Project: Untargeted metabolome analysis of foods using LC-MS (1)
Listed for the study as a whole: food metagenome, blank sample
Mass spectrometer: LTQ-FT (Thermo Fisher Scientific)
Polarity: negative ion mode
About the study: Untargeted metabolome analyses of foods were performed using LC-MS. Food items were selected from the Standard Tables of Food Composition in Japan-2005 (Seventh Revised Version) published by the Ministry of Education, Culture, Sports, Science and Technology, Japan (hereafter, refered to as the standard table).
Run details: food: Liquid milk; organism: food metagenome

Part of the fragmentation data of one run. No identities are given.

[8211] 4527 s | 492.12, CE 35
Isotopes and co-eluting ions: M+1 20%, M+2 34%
445.320:5 454.228:47 455.277:20 456.331:100

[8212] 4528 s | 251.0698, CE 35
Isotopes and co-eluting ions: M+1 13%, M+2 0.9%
146.103:16 162.982:52 166.975:8 180.200:55 192.099:11 207.014:39 208.111:82 215.119:18 215.973:8 216.982:90 223.052:46 224.018:100 233.161:16 234.139:48

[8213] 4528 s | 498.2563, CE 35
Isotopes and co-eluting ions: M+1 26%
301.285:100 419.022:5 437.083:6 444.285:4 452.145:4 454.031:6 460.168:5 462.074:35 480.352:10

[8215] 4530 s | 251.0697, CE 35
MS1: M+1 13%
104.877:9 113.008:9 145.966:17 149.040:14 179.143:10 207.170:75 208.142:85 209.193:25 214.883:62 215.959:11 221.125:16 222.232:46 223.185:100 233.075:45

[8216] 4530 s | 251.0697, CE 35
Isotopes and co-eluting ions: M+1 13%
149.091:11 178.025:22 193.004:13 195.244:16 207.125:100 208.068:64 209.175:82 214.889:26 216.836:61 219.913:14 222.165:60 223.044:49 224.149:19 233.273:56

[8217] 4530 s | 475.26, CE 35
277.233:100 278.236:46 457.144:4

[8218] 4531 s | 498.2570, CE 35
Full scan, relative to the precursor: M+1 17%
196.019:5 214.076:11 301.263:100 417.369:5 436.454:5 452.134:6 462.183:32 480.106:8 481.103:14

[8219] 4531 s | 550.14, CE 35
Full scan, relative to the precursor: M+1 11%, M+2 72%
201.814:10 219.916:87 220.956:4 349.020:4 429.857:5 454.235:100 460.287:6 476.455:7 483.416:5 514.128:62 531.539:8

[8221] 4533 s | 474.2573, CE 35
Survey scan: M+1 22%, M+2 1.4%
277.265:100 278.201:48 440.009:5

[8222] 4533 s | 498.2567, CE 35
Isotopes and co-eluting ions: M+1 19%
196.193:7 249.312:4 257.274:41 301.288:100 418.401:4 452.230:12 453.991:5 460.193:8 462.125:46 479.900:14

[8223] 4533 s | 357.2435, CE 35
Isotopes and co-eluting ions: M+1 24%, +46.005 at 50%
313.146:4 321.289:4 323.343:9 339.293:100 341.237:17

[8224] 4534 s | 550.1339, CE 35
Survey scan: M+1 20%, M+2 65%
201.864:8 215.987:5 219.840:50 429.192:5 449.307:6 454.290:100 474.299:6 512.326:9 514.249:37 530.914:13
